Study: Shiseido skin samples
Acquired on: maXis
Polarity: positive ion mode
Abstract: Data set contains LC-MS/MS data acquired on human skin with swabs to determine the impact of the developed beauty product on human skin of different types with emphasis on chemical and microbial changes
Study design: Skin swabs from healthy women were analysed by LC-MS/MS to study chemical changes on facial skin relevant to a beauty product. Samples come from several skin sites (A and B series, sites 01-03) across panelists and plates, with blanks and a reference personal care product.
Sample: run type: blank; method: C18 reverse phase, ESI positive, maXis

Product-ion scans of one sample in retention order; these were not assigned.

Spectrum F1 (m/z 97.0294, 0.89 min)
```text
* (78.997 67)
* (79.019 100)
* (87.196 32)
```

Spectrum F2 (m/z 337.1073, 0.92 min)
```text
* (231.182 1)
* (237.155 4)
* (239.933 8)
* (254.878 4)
* (255.882 4)
* (264.871 4)
* (266.844 7)
* (267.844 8)
* (276.900 7)
* (280.902 9)
* (284.894 8)
* (285.921 4)
* (291.904 6)
* (292.892 6)
* (294.914 3)
* (301.911 6)
* (302.003 9)
* (308.927 9)
* (309.084 6)
* (310.667 2)
* (312.927 12)
* (318.894 6)
* (319.901 1)
* (320.888 8)
* (324.926 5)
* (335.234 5)
* (337.105 100)
```

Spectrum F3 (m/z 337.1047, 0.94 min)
```text
* (240.895 4)
* (245.876 9)
* (252.873 11)
* (254.884 3)
* (257.855 9)
* (258.878 8)
* (266.955 5)
* (275.881 5)
* (276.835 8)
* (276.916 4)
* (282.882 6)
* (284.882 10)
* (290.962 6)
* (298.890 8)
* (302.883 7)
* (306.901 10)
* (308.920 7)
* (309.884 4)
* (310.855 4)
* (310.880 6)
* (310.910 9)
* (314.877 5)
* (318.886 6)
* (326.918 6)
* (328.935 6)
* (333.213 9)
* (335.237 9)
* (337.103 100)
```

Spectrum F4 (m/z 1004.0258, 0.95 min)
```text
* (84.078 9)
* (339.295 1)
* (433.931 7)
* (441.801 10)
* (585.113 2)
* (677.983 4)
* (689.775 6)
* (732.570 10)
* (769.961 5)
* (787.695 10)
* (802.146 2)
* (824.786 10)
* (869.301 7)
* (883.956 8)
* (888.581 9)
* (891.639 7)
* (943.986 100)
* (945.007 18)
* (945.108 8)
```

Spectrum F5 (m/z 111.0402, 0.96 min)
```text
* (88.022 100)
* (94.061 44)
* (96.009 43)
* (97.028 74)
* (100.035 34)
```

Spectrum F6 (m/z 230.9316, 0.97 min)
```text
* (146.902 14)
* (181.916 97)
* (204.940 44)
* (211.951 76)
* (218.940 100)
* (220.939 73)
```

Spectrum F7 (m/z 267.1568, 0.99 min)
```text
* (154.117 2)
* (163.906 12)
* (176.897 13)
* (194.908 19)
* (203.176 10)
* (204.930 7)
* (207.062 9)
* (210.923 12)
* (212.924 16)
* (215.018 10)
* (231.986 12)
* (232.932 7)
* (235.035 2)
* (248.942 10)
* (249.145 15)
* (250.940 18)
* (258.941 16)
* (259.085 14)
* (267.158 100)
```

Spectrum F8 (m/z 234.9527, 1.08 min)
```text
* (116.002 4)
* (177.057 4)
* (180.925 7)
* (187.928 3)
* (193.976 4)
* (195.063 4)
* (198.932 8)
* (198.958 4)
* (201.942 5)
* (202.941 8)
* (208.928 3)
* (214.964 4)
* (216.062 3)
* (216.939 13)
* (219.023 4)
* (230.930 5)
* (230.966 7)
* (233.075 4)
* (234.953 100)
```

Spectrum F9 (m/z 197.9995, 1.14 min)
```text
* (84.959 46)
* (113.060 13)
* (123.082 21)
* (138.961 22)
* (157.974 25)
* (170.965 19)
* (173.967 34)
* (174.980 100)
* (180.945 16)
* (194.992 6)
* (195.826 12)
* (198.000 88)
```

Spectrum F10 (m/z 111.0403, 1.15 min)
```text
* (74.977 32)
* (87.002 62)
* (88.022 100)
* (91.026 20)
* (93.043 21)
* (97.028 66)
* (99.009 35)
* (105.022 15)
* (111.043 18)
```

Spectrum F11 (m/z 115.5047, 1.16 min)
```text
* (97.274 7)
* (101.647 7)
* (106.500 47)
* (115.505 100)
```

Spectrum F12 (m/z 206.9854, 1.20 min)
```text
* (123.080 11)
* (134.938 20)
* (149.100 15)
* (155.974 34)
* (162.003 26)
* (183.008 7)
* (184.975 37)
* (188.977 100)
* (189.986 12)
```

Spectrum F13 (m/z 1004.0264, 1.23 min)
```text
* (84.912 7)
* (369.817 2)
* (617.826 2)
* (624.655 9)
* (766.032 2)
* (769.950 7)
* (774.635 7)
* (832.174 7)
* (845.959 15)
* (858.993 8)
* (859.972 12)
* (860.564 4)
* (871.102 2)
* (900.108 15)
* (943.897 7)
* (943.995 100)
* (945.001 11)
* (946.021 5)
* (946.072 5)
* (962.566 6)
```

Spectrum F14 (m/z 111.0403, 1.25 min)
```text
* (79.017 44)
* (82.021 26)
* (88.023 100)
* (97.028 31)
```

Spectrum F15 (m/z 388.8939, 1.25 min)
```text
* (256.880 15)
* (267.954 13)
* (271.815 12)
* (272.914 16)
* (290.887 12)
* (292.910 16)
* (298.845 20)
* (301.847 17)
* (309.868 11)
* (310.909 18)
* (312.839 19)
* (316.854 34)
* (318.848 16)
* (327.197 13)
* (336.903 14)
* (340.395 28)
* (350.888 11)
* (352.877 59)
* (368.884 15)
* (369.383 11)
* (370.888 45)
* (371.880 13)
* (372.901 40)
* (376.873 12)
* (382.903 23)
* (386.882 18)
* (387.098 16)
* (388.895 100)
```

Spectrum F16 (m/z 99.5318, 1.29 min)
```text
* (78.948 23)
* (78.980 22)
* (79.018 67)
* (88.022 100)
* (92.070 13)
```

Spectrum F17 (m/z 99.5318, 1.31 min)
```text
* (79.025 15)
* (79.037 31)
* (88.023 84)
* (97.029 100)
```

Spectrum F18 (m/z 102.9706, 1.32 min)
```text
* (84.960 100)
* (97.030 10)
* (102.972 17)
```

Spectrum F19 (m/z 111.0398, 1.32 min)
```text
* (75.945 33)
* (79.016 27)
* (87.003 52)
* (88.025 74)
* (95.945 38)
* (96.008 62)
* (97.028 45)
* (99.013 100)
```

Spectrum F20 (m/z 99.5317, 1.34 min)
```text
* (76.904 4)
* (79.019 13)
* (81.004 24)
* (87.004 19)
* (88.022 58)
* (96.014 34)
* (97.010 23)
* (97.026 100)
```

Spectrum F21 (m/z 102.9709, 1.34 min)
```text
* (84.959 89)
* (84.974 34)
* (88.023 15)
* (102.969 100)
```

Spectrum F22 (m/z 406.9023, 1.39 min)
```text
* (270.255 26)
* (274.850 17)
* (274.897 36)
* (296.846 29)
* (297.339 32)
* (298.859 22)
* (308.904 33)
* (312.879 21)
* (315.836 21)
* (316.855 19)
* (327.877 38)
* (333.849 24)
* (335.806 35)
* (341.878 21)
* (351.838 22)
* (352.035 17)
* (352.876 48)
* (354.874 23)
* (356.881 28)
* (362.845 28)
* (364.871 31)
* (370.890 57)
* (372.366 28)
* (384.215 32)
* (386.879 19)
* (387.856 23)
* (388.894 100)
* (399.807 17)
```

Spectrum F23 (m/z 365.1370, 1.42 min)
```text
* (181.079 18)
* (227.876 26)
* (233.074 19)
* (266.849 25)
* (266.957 6)
* (272.835 29)
* (280.907 24)
* (280.933 18)
* (298.912 29)
* (321.138 18)
* (327.900 21)
* (353.873 17)
* (365.133 100)
```

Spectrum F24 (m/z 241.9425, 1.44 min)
```text
* (95.050 64)
* (105.070 66)
* (161.005 14)
* (172.909 49)
* (184.940 100)
* (189.033 62)
* (194.913 91)
* (203.952 57)
* (212.919 64)
* (212.961 96)
* (213.918 44)
* (214.117 14)
* (214.961 59)
* (220.980 21)
* (221.812 26)
* (221.873 41)
* (230.932 57)
* (231.935 63)
* (239.932 66)
```

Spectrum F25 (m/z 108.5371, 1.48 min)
```text
* (89.960 100)
```

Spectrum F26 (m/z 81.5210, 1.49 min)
```text
* (76.515 93)
* (79.023 100)
```

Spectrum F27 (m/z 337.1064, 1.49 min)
```text
* (244.868 8)
* (247.046 5)
* (252.865 10)
* (254.879 6)
* (258.898 9)
* (267.911 10)
* (270.922 6)
* (276.945 5)
* (279.887 4)
* (290.894 5)
* (294.922 4)
* (297.899 6)
* (299.236 7)
* (299.895 7)
* (301.017 5)
* (302.880 8)
* (309.166 4)
* (309.903 4)
* (314.895 4)
* (316.922 5)
* (320.900 5)
* (327.384 8)
* (328.955 7)
* (329.371 6)
* (329.892 5)
* (332.847 6)
* (335.206 4)
* (337.102 100)
```

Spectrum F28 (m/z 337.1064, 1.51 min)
```text
* (191.027 8)
* (195.871 6)
* (234.917 7)
* (240.890 7)
* (254.873 7)
* (256.871 6)
* (258.893 6)
* (271.882 8)
* (273.907 7)
* (275.338 10)
* (277.910 7)
* (289.893 9)
* (290.902 7)
* (291.226 9)
* (291.902 6)
* (292.902 7)
* (293.329 6)
* (300.899 7)
* (308.803 6)
* (310.907 6)
* (313.059 6)
* (314.927 10)
* (315.908 8)
* (318.821 8)
* (318.913 6)
* (319.874 6)
* (326.898 9)
* (337.103 100)
```

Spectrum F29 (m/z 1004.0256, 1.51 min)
```text
* (84.082 7)
* (86.094 4)
* (86.904 3)
* (89.077 1)
* (279.967 1)
* (469.951 1)
* (600.734 5)
* (636.836 4)
* (786.848 7)
* (789.971 6)
* (794.618 5)
* (890.607 4)
* (901.908 4)
* (901.995 4)
* (943.991 100)
* (944.179 5)
* (944.997 18)
* (945.140 3)
* (946.013 4)
* (948.377 3)
* (948.722 2)
* (948.787 2)
```

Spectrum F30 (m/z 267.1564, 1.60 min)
```text
* (127.075 2)
* (176.897 10)
* (194.908 8)
* (194.952 4)
* (195.202 2)
* (196.994 4)
* (211.944 5)
* (212.917 10)
* (214.150 8)
* (214.916 7)
* (233.273 2)
* (234.955 6)
* (239.932 7)
* (248.942 11)
* (249.150 6)
* (250.936 9)
* (252.843 4)
* (267.157 100)
```

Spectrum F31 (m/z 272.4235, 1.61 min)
```text
* (194.910 19)
* (198.926 29)
* (199.930 20)
* (216.892 15)
* (216.939 44)
* (217.951 23)
* (219.889 12)
* (227.960 11)
* (232.930 12)
* (234.951 100)
* (234.993 16)
* (235.906 13)
* (235.952 28)
* (236.901 16)
* (236.951 13)
* (241.906 16)
* (244.906 18)
* (247.081 14)
* (249.001 8)
* (251.928 13)
* (252.962 88)
* (253.959 13)
* (254.956 30)
* (255.001 13)
* (255.203 14)
* (255.909 12)
* (263.906 18)
* (268.954 13)
```

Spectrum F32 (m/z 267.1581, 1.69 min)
```text
* (117.089 8)
* (133.087 7)
* (158.927 9)
* (160.812 2)
* (167.104 7)
* (204.935 7)
* (212.885 6)
* (223.123 5)
* (230.930 9)
* (231.952 8)
* (232.928 6)
* (234.883 5)
* (239.934 9)
* (245.911 10)
* (248.958 11)
* (249.147 7)
* (250.941 13)
* (267.155 100)
```

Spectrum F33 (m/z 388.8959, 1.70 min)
```text
* (236.930 19)
* (254.875 21)
* (274.908 27)
* (275.883 21)
* (283.883 30)
* (286.875 23)
* (288.986 29)
* (290.897 30)
* (313.797 28)
* (314.844 44)
* (316.851 58)
* (320.838 24)
* (328.881 22)
* (330.887 27)
* (332.868 33)
* (334.874 35)
* (336.882 20)
* (342.239 19)
* (352.876 48)
* (354.880 47)
* (356.839 23)
* (365.362 27)
* (368.879 44)
* (370.881 100)
* (375.885 23)
* (386.898 29)
* (387.231 35)
* (388.892 69)
```

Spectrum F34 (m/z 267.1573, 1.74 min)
```text
* (97.100 11)
* (133.119 13)
* (156.885 8)
* (204.942 8)
* (207.095 7)
* (212.925 17)
* (230.931 18)
* (232.991 3)
* (240.899 8)
* (245.106 9)
* (248.933 11)
* (249.936 2)
* (250.933 16)
* (251.008 8)
* (267.159 100)
```

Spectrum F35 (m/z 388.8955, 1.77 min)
```text
* (256.882 30)
* (285.829 35)
* (286.851 46)
* (292.908 27)
* (293.904 32)
* (298.843 25)
* (310.912 26)
* (314.857 49)
* (317.852 45)
* (318.842 24)
* (325.848 26)
* (332.861 66)
* (334.857 37)
* (336.881 45)
* (341.242 31)
* (352.857 31)
* (353.864 27)
* (354.888 48)
* (364.910 25)
* (365.848 36)
* (366.892 25)
* (367.365 25)
* (368.885 37)
* (369.897 38)
* (370.887 46)
* (371.877 54)
* (375.885 39)
* (388.895 100)
```

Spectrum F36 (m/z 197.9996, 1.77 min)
```text
* (93.072 29)
* (156.965 24)
* (160.968 21)
* (174.983 100)
* (193.976 4)
* (198.001 61)
```

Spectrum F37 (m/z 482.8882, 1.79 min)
```text
* (185.936 20)
* (271.931 27)
* (292.900 28)
* (294.829 27)
* (312.790 25)
* (314.857 56)
* (316.872 26)
* (318.866 23)
* (334.867 34)
* (350.879 31)
* (352.328 23)
* (368.904 43)
* (373.320 30)
* (374.817 29)
* (375.813 20)
* (384.788 30)
* (392.833 34)
* (410.843 55)
* (428.855 100)
* (430.853 24)
* (442.318 33)
* (446.843 25)
* (446.875 35)
* (447.874 23)
* (448.859 38)
* (462.835 70)
* (463.834 40)
* (464.872 83)
```

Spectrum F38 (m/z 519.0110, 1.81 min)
```text
* (228.910 8)
* (258.969 22)
* (272.930 21)
* (318.064 19)
* (325.789 10)
* (395.993 12)
* (397.856 27)
* (398.781 31)
* (411.931 14)
* (420.245 22)
* (421.341 34)
* (424.856 20)
* (446.836 14)
* (455.834 30)
* (456.792 19)
* (457.325 20)
* (461.863 19)
* (466.807 14)
* (470.839 11)
* (474.857 14)
* (488.319 22)
* (489.312 24)
* (500.783 11)
* (501.207 15)
* (502.979 27)
* (507.486 100)
* (516.508 23)
* (517.415 10)
```

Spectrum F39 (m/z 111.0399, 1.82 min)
```text
* (87.003 47)
* (93.953 35)
* (97.027 41)
* (99.015 100)
* (100.031 45)
```

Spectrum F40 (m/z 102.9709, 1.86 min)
```text
* (79.015 22)
* (80.013 20)
* (84.959 100)
* (85.034 3)
* (88.024 37)
* (97.028 76)
* (99.026 16)
* (100.034 16)
* (102.968 15)
```

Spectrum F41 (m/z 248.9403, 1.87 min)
```text
* (94.114 9)
* (136.017 49)
* (146.912 59)
* (185.903 47)
* (190.912 46)
* (194.901 71)
* (194.952 41)
* (195.911 56)
* (200.928 56)
* (202.042 47)
* (205.957 62)
* (212.959 28)
* (216.899 55)
* (221.926 100)
* (222.042 47)
* (232.935 35)
* (233.041 33)
* (238.916 55)
* (239.914 38)
* (239.942 55)
* (244.930 32)
* (248.938 80)
```

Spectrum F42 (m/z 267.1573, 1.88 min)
```text
* (90.978 6)
* (149.098 8)
* (186.922 7)
* (195.904 8)
* (212.923 16)
* (230.931 7)
* (234.948 6)
* (239.927 11)
* (245.065 1)
* (245.131 10)
* (248.900 7)
* (248.942 7)
* (249.161 2)
* (249.302 2)
* (250.937 23)
* (255.916 9)
* (267.158 100)
```

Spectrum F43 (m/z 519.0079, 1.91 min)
```text
* (248.991 15)
* (314.869 25)
* (324.830 10)
* (337.095 8)
* (354.820 22)
* (390.815 18)
* (395.899 9)
* (402.842 9)
* (410.288 14)
* (425.780 14)
* (428.842 22)
* (441.149 6)
* (442.991 25)
* (452.939 12)
* (465.794 13)
* (469.855 18)
* (480.479 16)
* (480.839 19)
* (489.486 13)
* (490.801 9)
* (491.326 16)
* (498.491 14)
* (498.516 16)
* (498.976 17)
* (503.202 6)
* (504.825 18)
* (507.500 100)
* (507.991 20)
```

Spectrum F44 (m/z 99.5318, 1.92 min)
```text
* (79.019 25)
* (88.024 100)
* (91.031 34)
* (97.015 12)
* (97.030 53)
```

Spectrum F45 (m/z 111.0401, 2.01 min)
```text
* (88.024 100)
* (89.022 36)
* (90.019 34)
* (91.026 19)
* (97.028 28)
* (100.036 45)
```

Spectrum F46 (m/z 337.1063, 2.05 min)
```text
* (213.878 10)
* (220.883 7)
* (222.895 9)
* (225.845 6)
* (238.869 4)
* (254.877 6)
* (256.898 5)
* (259.904 9)
* (271.892 6)
* (280.851 4)
* (290.903 7)
* (292.905 4)
* (297.897 6)
* (300.896 7)
* (302.900 4)
* (308.906 14)
* (309.962 6)
* (310.943 6)
* (313.908 6)
* (317.919 14)
* (318.903 5)
* (319.026 6)
* (319.903 8)
* (320.892 10)
* (326.921 7)
* (329.886 11)
* (330.917 9)
* (337.106 100)
```

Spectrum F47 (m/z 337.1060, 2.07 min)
```text
* (159.021 2)
* (225.866 11)
* (250.856 12)
* (254.865 8)
* (254.903 8)
* (256.270 4)
* (256.888 11)
* (258.896 6)
* (266.862 4)
* (267.892 10)
* (286.898 9)
* (288.884 1)
* (292.903 5)
* (292.933 5)
* (295.925 14)
* (302.884 8)
* (304.055 5)
* (308.913 20)
* (310.916 7)
* (312.921 8)
* (320.888 8)
* (330.946 6)
* (331.221 6)
* (334.203 6)
* (337.106 100)
```

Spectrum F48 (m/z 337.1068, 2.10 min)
```text
* (130.038 6)
* (211.050 4)
* (231.897 7)
* (236.877 6)
* (242.920 3)
* (258.899 6)
* (262.894 11)
* (276.907 4)
* (289.887 7)
* (289.968 5)
* (297.174 6)
* (297.903 1)
* (299.903 2)
* (308.908 4)
* (310.921 4)
* (314.924 12)
* (315.099 8)
* (319.865 6)
* (320.877 7)
* (321.202 3)
* (335.210 4)
* (335.244 2)
* (337.104 100)
```

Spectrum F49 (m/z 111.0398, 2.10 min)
```text
* (74.975 25)
* (82.021 42)
* (87.017 35)
* (88.027 32)
* (91.058 26)
* (97.029 41)
* (99.015 58)
* (100.031 100)
* (102.021 27)
* (103.059 28)
* (105.020 36)
* (111.041 28)
```

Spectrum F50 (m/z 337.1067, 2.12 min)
```text
* (206.931 4)
* (221.076 2)
* (243.864 5)
* (244.868 8)
* (250.871 5)
* (276.886 6)
* (282.881 4)
* (286.992 5)
* (290.898 5)
* (302.864 4)
* (306.909 11)
* (307.373 5)
* (308.332 1)
* (308.908 9)
* (311.869 5)
* (319.387 6)
* (319.873 8)
* (321.886 7)
* (328.035 5)
* (328.880 5)
* (335.217 4)
* (337.108 100)
```

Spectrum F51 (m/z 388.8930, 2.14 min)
```text
* (256.885 21)
* (273.884 21)
* (308.912 15)
* (310.917 23)
* (313.338 15)
* (314.856 19)
* (324.851 28)
* (328.889 15)
* (328.919 15)
* (329.891 27)
* (330.166 15)
* (332.855 22)
* (334.859 22)
* (336.880 37)
* (339.896 16)
* (351.874 27)
* (352.877 26)
* (354.890 17)
* (357.363 20)
* (360.879 15)
* (368.877 29)
* (369.873 17)
* (370.878 100)
* (372.874 19)
* (377.350 22)
* (386.888 28)
* (387.235 30)
* (388.891 88)
```
